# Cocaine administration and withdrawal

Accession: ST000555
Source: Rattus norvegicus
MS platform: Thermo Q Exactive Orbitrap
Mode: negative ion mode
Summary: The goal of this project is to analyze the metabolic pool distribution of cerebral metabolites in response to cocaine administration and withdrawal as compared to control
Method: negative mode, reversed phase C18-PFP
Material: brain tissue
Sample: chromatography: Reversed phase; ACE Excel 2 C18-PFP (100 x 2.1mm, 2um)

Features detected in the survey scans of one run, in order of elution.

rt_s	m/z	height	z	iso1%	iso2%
90	622.0	1.3e4	1	32	-
90	206.1	1.3e4	-	-	-
90	689.2	1.0e4	-	-	-
90	475.2	6.6e3	-	-	-
90	700.1	6.6e3	1	27	-
90	239.1	6.0e3	-	-	-
91	274.1	3.4e4	-	-	-
91	302.1	2.2e4	-	-	-
91	460.2	1.4e4	-	-	-
91	229.2	1.4e4	-	-	-
91	688.3	1.3e4	-	-	-
91	389.1	1.0e4	-	-	-
91	258.1	8.7e3	-	-	-
91	532.0	8.3e3	-	-	-
91	574.2	6.3e3	1	34	-
91	257.1	2.3e4	-	-	-
91	680.0	2.1e4	-	-	-
91	503.1	1.7e4	1	21	-
91	476.1	1.3e4	1	30	-
91	228.1	1.2e4	-	-	-
91	305.2	1.1e4	1	17	-
91	452.2	8.2e3	-	-	-
91	882.0	5.3e3	-	-	-
91	567.3	2.6e4	1	30	-
91	736.0	1.9e4	1	39	12
91	812.1	1.6e4	1	29	-
91	451.0	1.3e4	-	-	-
91	606.1	6.2e3	1	63	-
91	605.2	5.9e3	-	-	-
92	681.1	3.2e4	1	34	7
92	279.1	5.9e3	-	-	-
92	804.9	2.9e4	1	29	-
92	330.1	2.9e4	1	24	-
92	598.1	1.8e4	-	-	-
92	301.1	1.4e4	-	-	-
92	251.1	1.4e4	-	-	-
92	865.8	8.4e3	-	-	-
93	835.0	1.1e4	-	-	-
93	597.9	6.9e3	-	-	-
93	420.2	3.1e4	1	15	-
93	591.2	2.9e4	1	28	-
93	698.0	2.6e4	-	-	-
93	859.0	2.3e4	-	-	-
93	687.8	1.1e4	-	-	-
93	550.6	8.9e3	-	-	-
94	229.1	1.8e4	-	-	-
94	713.1	8.9e3	-	-	-
94	264.1	6.7e3	-	-	-
94	610.0	6.4e3	-	-	-
94	527.1	5.4e3	-	-	-
94	372.2	2.8e4	1	16	7
94	753.0	1.8e4	-	-	-
94	393.0	1.1e4	-	-	-
94	378.2	1.0e4	-	-	-
94	760.3	9.2e3	-	-	-
94	478.1	9.0e3	1	36	-
94	235.2	5.7e3	-	-	-
94	402.1	5.4e3	-	-	-
94	656.0	5.4e3	1	67	-
95	945.9	1.9e4	1	64	25
95	369.2	1.8e4	1	22	-
95	824.9	1.2e4	1	44	-
95	243.2	7.0e3	-	-	-
95	364.2	6.4e3	-	-	-
95	971.6	6.3e3	-	-	-
95	668.0	6.2e3	1	62	-
95	170.1	2.8e4	-	-	-
95	694.9	3.2e4	1	28	-
95	977.8	3.0e4	-	-	-
95	328.0	1.3e4	-	-	-
95	882.0	9.8e3	1	35	-
95	288.2	9.2e3	1	18	-
95	979.9	7.5e3	1	35	-
95	598.9	6.3e3	-	-	-
95	874.0	5.8e3	-	-	-
96	327.3	9.4e3	-	-	-
96	240.1	6.2e3	-	-	-
96	897.0	6.0e3	1	38	-
96	315.2	5.8e3	-	-	-
96	134.0	5.7e3	-	-	-
96	383.2	2.1e4	1	34	-
96	228.0	1.8e4	-	-	-
96	327.1	1.1e4	-	-	-
96	434.1	9.1e3	-	-	-
97	435.2	1.8e4	-	-	-
97	393.1	1.1e4	1	31	-
97	256.2	8.7e3	-	-	-
97	341.2	6.4e3	1	33	-
97	231.1	6.1e3	-	-	-
97	876.3	5.4e3	1	65	-
97	245.0	1.6e4	-	-	-
97	419.2	1.3e4	-	-	-
97	325.2	9.5e3	-	-	-
97	452.2	8.4e3	-	-	-
97	162.1	6.4e3	-	-	-
98	542.3	1.8e4	1	29	-
98	590.1	1.0e4	-	-	-
98	677.3	9.6e3	1	52	-
98	454.2	9.1e3	-	-	-
98	291.1	6.1e3	-	-	-
98	274.2	1.4e4	-	-	-
98	442.2	7.3e3	1	36	-
98	386.3	6.8e3	-	-	-
98	661.1	5.4e3	-	-	-
99	316.1	2.9e4	1	28	-
99	164.1	2.5e4	-	-	-
99	650.2	8.7e3	-	-	-
99	192.1	6.3e3	-	-	-
99	833.0	5.3e3	-	-	-
99	488.1	1.8e4	-	-	-
99	464.2	1.4e4	1	25	-
99	758.0	5.8e3	-	-	-
99	300.2	5.4e3	-	-	-
100	519.9	1.4e4	1	28	-
100	137.0	7.0e3	-	-	-
100	236.1	6.6e3	-	-	-
100	418.3	6.3e3	-	-	-
100	242.0	5.3e3	-	-	-
100	266.1	2.5e4	-	-	-
100	500.1	1.4e4	1	26	18
100	175.1	8.2e3	-	-	-
100	269.2	8.0e3	-	-	-
101	160.0	2.4e4	-	-	-
101	475.2	1.7e4	-	-	-
101	259.1	1.5e4	-	-	-
101	227.2	1.4e4	-	-	-
101	466.3	1.2e4	-	-	-
101	350.2	8.2e3	-	-	-
101	174.1	6.7e3	-	-	-
101	229.2	1.5e4	-	-	-
101	489.1	8.4e3	-	-	-
101	263.1	6.6e3	-	-	-
101	262.1	5.6e3	-	-	-
102	314.1	1.9e4	-	-	-
102	244.2	1.2e4	-	-	-
102	635.2	1.1e4	1	34	23
102	739.0	8.7e3	-	-	-
102	467.1	8.7e3	1	45	-
102	328.2	6.1e3	-	-	-
102	554.1	5.4e3	-	-	-
102	477.0	2.4e4	1	27	-
102	194.1	2.3e4	1	13	-
102	257.1	2.2e4	-	-	-
102	331.1	1.4e4	-	-	-
102	553.0	7.4e3	-	-	-
102	125.1	5.4e3	-	-	-
103	258.2	2.5e4	-	-	-
103	281.1	1.3e4	-	-	-
103	274.1	1.1e4	-	-	-
103	499.2	9.5e3	-	-	-
103	454.2	6.5e3	-	-	-
103	447.3	6.4e3	-	-	-
103	278.2	6.0e3	-	-	-
103	400.1	3.7e4	1	20	-
103	410.2	3.0e4	1	23	-
103	288.0	3.0e4	1	15	-
103	549.2	7.4e3	-	-	-
103	251.2	7.3e3	-	-	-
104	256.2	1.4e4	-	-	-
104	469.3	8.0e3	-	-	-
104	217.1	6.0e3	-	-	-
104	383.2	2.1e4	1	38	12
105	208.1	1.6e4	1	15	-
105	547.1	1.6e4	1	46	-
105	695.8	1.1e4	-	-	-
105	559.1	1.0e4	-	-	-
105	557.1	8.9e3	-	-	-
105	536.1	6.5e3	-	-	-
105	558.3	5.4e3	-	-	-
105	365.2	7.8e3	-	-	-
105	620.2	6.4e3	-	-	-
106	313.1	3.0e4	-	-	-
106	560.1	1.3e4	1	49	20
106	257.2	7.8e3	-	-	-
106	706.2	5.7e3	1	65	-
106	220.1	5.5e3	-	-	-
106	782.3	5.4e3	-	-	-
106	200.1	1.7e4	-	-	-
106	352.1	9.6e3	-	-	-
106	436.2	9.4e3	-	-	-
106	719.1	5.3e3	-	-	-
107	202.2	2.9e4	1	16	-
107	662.0	2.3e4	1	22	-
107	493.1	9.2e3	1	24	-
107	738.8	8.0e3	-	-	-
107	979.2	5.9e3	-	-	-
107	685.3	5.8e3	-	-	-
107	592.4	5.3e3	-	-	-
107	607.3	3.1e4	1	37	-
107	609.3	2.9e4	1	25	-
107	900.1	2.6e4	1	72	-
107	130.1	1.4e4	-	-	-
107	390.1	1.2e4	1	28	26
107	593.3	1.1e4	1	34	-
107	458.3	1.0e4	1	40	-
107	190.1	7.7e3	1	17	-
107	977.1	7.4e3	1	74	-
107	638.1	6.9e3	-	-	-
107	751.1	5.8e3	1	76	-
107	916.2	5.6e3	-	-	-
